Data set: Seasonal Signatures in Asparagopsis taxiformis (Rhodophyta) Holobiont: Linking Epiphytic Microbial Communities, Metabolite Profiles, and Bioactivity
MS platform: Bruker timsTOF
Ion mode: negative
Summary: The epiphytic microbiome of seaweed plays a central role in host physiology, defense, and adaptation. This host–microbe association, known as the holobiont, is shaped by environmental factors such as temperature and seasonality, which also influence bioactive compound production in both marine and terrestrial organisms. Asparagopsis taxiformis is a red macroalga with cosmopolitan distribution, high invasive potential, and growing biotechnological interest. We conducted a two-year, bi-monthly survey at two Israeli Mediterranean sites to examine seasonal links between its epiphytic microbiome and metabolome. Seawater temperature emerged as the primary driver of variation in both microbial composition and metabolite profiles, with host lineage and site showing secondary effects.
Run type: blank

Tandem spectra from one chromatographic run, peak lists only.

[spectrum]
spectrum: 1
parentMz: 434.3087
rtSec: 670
#Ion m/z | intensity
312.2904 | 100.0

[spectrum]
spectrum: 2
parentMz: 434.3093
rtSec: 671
#Ion m/z | intensity
139.0210 | 100.0
312.2899 | 100.0

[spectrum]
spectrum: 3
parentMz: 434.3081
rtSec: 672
#Ion m/z | intensity
312.2897 | 100.0
139.0227 | 74.5
299.0423 | 72.6

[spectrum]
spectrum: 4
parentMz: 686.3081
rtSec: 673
#Ion m/z | intensity
641.5793 | 100.0
642.5792 | 54.6
312.2905 | 34.3
626.5694 | 21.5

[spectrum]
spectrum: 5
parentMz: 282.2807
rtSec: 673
#Ion m/z | intensity
282.2774 | 100.0
281.2542 | 90.7

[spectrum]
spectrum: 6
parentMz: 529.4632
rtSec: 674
#Ion m/z | intensity
529.4629 | 100.0
527.4464 | 8.9

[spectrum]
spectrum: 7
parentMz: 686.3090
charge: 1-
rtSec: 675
#Ion m/z | intensity
641.5735 | 100.0
642.5782 | 55.9
626.5709 | 16.1
641.5477 | 14.0
116.9291 | 11.6
126.9021 | 11.6
134.8952 | 11.6
312.2932 | 11.0

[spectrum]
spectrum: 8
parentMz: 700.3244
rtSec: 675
#Ion m/z | intensity
641.5739 | 100.0
642.5774 | 33.8
312.2919 | 18.9
476.2705 | 6.3
313.2962 | 4.3
496.2880 | 3.4
324.0367 | 2.6

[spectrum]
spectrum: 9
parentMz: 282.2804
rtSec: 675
#Ion m/z | intensity
282.2789 | 100.0
281.2497 | 74.0

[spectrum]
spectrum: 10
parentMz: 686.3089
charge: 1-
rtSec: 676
#Ion m/z | intensity
641.5738 | 100.0
642.5788 | 29.7
312.2893 | 28.6
534.3506 | 19.6
626.5737 | 15.6
516.2828 | 14.9
313.2924 | 13.8
134.8952 | 11.4

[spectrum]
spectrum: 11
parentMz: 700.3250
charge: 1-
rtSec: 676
#Ion m/z | intensity
641.5735 | 100.0
312.2919 | 41.9
642.5759 | 29.4
496.2835 | 9.9
313.2976 | 7.3
476.2723 | 7.3
516.2992 | 6.4
264.9910 | 3.8
436.2633 | 3.7
126.9053 | 3.7
305.0020 | 3.3

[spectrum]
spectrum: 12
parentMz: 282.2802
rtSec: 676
#Ion m/z | intensity
281.2483 | 100.0

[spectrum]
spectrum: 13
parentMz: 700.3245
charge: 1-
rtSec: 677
#Ion m/z | intensity
641.5720 | 100.0
312.2909 | 61.2
642.5721 | 27.6
313.2955 | 26.9
476.2779 | 19.7
496.2867 | 12.1
305.0037 | 9.7
516.2928 | 6.2
116.9307 | 5.2
325.0401 | 4.9
496.2688 | 4.6
516.2682 | 4.6
560.2744 | 4.2
477.2809 | 4.0
643.5704 | 3.9

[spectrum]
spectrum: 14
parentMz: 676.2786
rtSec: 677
#Ion m/z | intensity
617.4746 | 100.0
283.2843 | 92.0
126.9045 | 74.0

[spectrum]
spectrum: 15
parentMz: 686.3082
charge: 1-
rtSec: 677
#Ion m/z | intensity
641.5742 | 100.0
312.2909 | 35.4
642.5778 | 21.9
134.8949 | 15.8
641.5448 | 12.9
535.3493 | 12.2
126.9059 | 11.9

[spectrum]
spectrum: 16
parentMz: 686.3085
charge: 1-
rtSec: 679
#Ion m/z | intensity
641.5782 | 100.0
312.2913 | 54.0
516.2929 | 21.5
626.5764 | 21.1
496.2779 | 20.0
134.8941 | 19.3
642.5779 | 14.0

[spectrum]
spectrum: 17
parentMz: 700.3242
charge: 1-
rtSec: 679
#Ion m/z | intensity
641.5728 | 100.0
312.2919 | 78.8
642.5746 | 41.9
313.2959 | 27.6
476.2743 | 7.2
305.0040 | 6.9
264.9883 | 6.1
516.2881 | 6.0
496.2875 | 5.6
426.2782 | 5.3
456.2713 | 4.8
268.0933 | 3.9

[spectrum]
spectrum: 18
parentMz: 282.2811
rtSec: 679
#Ion m/z | intensity
282.2766 | 100.0

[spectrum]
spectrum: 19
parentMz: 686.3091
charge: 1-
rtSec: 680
#Ion m/z | intensity
641.5743 | 100.0
642.5761 | 54.5
312.2898 | 42.1
626.5752 | 38.6
627.5569 | 31.7

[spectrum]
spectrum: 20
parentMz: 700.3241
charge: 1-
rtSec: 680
#Ion m/z | intensity
641.5735 | 100.0
312.2906 | 80.9
642.5791 | 42.6
476.2750 | 14.7
496.2802 | 14.2
516.2916 | 10.1
313.2975 | 9.9
139.0211 | 8.0
325.0042 | 7.5
126.9034 | 6.4
477.2704 | 6.3
517.2914 | 6.0
497.2858 | 5.9
456.2679 | 5.7
540.2706 | 5.4
436.2574 | 4.5
572.8841 | 4.5

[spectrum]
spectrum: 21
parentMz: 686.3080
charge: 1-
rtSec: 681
#Ion m/z | intensity
641.5720 | 100.0
312.2923 | 43.5
641.5444 | 28.1
642.5804 | 24.1
134.8926 | 20.5
456.2658 | 20.1
325.0063 | 16.6
426.2752 | 16.2

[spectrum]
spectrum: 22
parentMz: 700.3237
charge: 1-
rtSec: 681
#Ion m/z | intensity
641.5730 | 100.0
312.2919 | 81.3
642.5705 | 30.3
476.2755 | 18.8
496.2840 | 11.8
516.2857 | 10.5
305.0070 | 7.9
313.2923 | 7.9
436.2559 | 7.5
517.2939 | 6.6
284.9969 | 6.4
642.5378 | 5.9

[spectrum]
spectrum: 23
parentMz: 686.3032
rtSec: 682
#Ion m/z | intensity
641.5706 | 100.0
312.2899 | 36.4
642.5775 | 29.3
626.5700 | 26.5
134.8940 | 15.2

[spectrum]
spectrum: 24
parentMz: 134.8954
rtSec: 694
#Ion m/z | intensity
134.8942 | 100.0

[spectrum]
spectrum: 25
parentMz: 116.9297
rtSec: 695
#Ion m/z | intensity
116.9289 | 100.0
100.9266 | 14.4

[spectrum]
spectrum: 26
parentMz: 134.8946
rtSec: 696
#Ion m/z | intensity
134.8943 | 100.0

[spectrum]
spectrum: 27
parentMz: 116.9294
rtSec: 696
#Ion m/z | intensity
116.9295 | 100.0
100.9262 | 29.7

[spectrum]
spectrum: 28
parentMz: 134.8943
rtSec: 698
#Ion m/z | intensity
134.8952 | 100.0

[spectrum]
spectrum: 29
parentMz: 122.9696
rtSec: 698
#Ion m/z | intensity
122.9705 | 100.0

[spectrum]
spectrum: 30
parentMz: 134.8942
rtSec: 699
#Ion m/z | intensity
134.8948 | 100.0

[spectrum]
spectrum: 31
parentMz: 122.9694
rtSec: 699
#Ion m/z | intensity
122.9699 | 100.0

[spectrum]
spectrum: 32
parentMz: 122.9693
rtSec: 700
#Ion m/z | intensity
122.9699 | 100.0

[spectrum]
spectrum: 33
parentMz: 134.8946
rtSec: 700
#Ion m/z | intensity
134.8948 | 100.0

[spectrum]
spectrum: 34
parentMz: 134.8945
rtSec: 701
#Ion m/z | intensity
134.8932 | 100.0
100.9261 | 18.1

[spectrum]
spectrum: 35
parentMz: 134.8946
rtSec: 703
#Ion m/z | intensity
134.8953 | 100.0

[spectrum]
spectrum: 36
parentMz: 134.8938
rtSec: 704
#Ion m/z | intensity
134.8947 | 100.0
102.9300 | 14.9

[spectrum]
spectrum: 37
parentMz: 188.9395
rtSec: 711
#Ion m/z | intensity
126.9051 | 100.0

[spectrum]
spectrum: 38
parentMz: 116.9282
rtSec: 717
#Ion m/z | intensity
116.9288 | 100.0
100.9262 | 23.3

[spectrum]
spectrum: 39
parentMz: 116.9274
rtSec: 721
#Ion m/z | intensity
116.9286 | 100.0
100.9258 | 47.2

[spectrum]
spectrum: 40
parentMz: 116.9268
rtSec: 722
#Ion m/z | intensity
116.9288 | 100.0
100.9261 | 29.6

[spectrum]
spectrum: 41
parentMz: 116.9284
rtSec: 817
#Ion m/z | intensity
116.9281 | 100.0
100.9253 | 46.8

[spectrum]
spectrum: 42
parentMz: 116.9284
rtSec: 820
#Ion m/z | intensity
116.9292 | 100.0
100.9255 | 23.8

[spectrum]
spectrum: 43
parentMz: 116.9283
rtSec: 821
#Ion m/z | intensity
116.9277 | 100.0
100.9259 | 28.2

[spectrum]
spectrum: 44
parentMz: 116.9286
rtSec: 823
#Ion m/z | intensity
116.9282 | 100.0
100.9261 | 26.7

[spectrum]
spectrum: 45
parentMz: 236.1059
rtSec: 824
#Ion m/z | intensity
138.9109 | 100.0

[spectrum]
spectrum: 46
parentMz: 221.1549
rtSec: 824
#Ion m/z | intensity
221.1561 | 100.0
123.6833 | 46.9

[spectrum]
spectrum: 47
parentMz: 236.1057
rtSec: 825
#Ion m/z | intensity
177.0913 | 100.0
192.1118 | 54.0

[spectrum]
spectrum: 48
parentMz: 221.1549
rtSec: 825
#Ion m/z | intensity
182.9223 | 100.0

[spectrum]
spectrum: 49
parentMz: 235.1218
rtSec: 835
#Ion m/z | intensity
235.1216 | 100.0
177.0922 | 90.7

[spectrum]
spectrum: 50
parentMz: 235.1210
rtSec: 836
#Ion m/z | intensity
177.0920 | 100.0
220.0973 | 55.8

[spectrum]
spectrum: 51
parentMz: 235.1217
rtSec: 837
#Ion m/z | intensity
177.0915 | 100.0
218.0949 | 83.2

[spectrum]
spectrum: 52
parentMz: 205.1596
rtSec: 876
#Ion m/z | intensity
205.1591 | 100.0
189.1324 | 5.0

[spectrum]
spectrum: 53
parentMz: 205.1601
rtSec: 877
#Ion m/z | intensity
205.1602 | 100.0
205.0577 | 4.1

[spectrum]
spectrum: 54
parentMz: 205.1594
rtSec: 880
#Ion m/z | intensity
205.1600 | 100.0

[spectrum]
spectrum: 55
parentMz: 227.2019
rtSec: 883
#Ion m/z | intensity
227.2038 | 100.0
188.9398 | 72.2

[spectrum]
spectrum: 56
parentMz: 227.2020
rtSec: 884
#Ion m/z | intensity
227.2025 | 100.0

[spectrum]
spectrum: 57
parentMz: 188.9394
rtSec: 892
#Ion m/z | intensity
126.9053 | 100.0

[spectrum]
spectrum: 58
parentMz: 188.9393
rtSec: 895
#Ion m/z | intensity
126.9052 | 100.0
188.9356 | 24.0

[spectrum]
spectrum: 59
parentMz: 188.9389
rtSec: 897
#Ion m/z | intensity
126.9052 | 100.0
188.9357 | 32.9
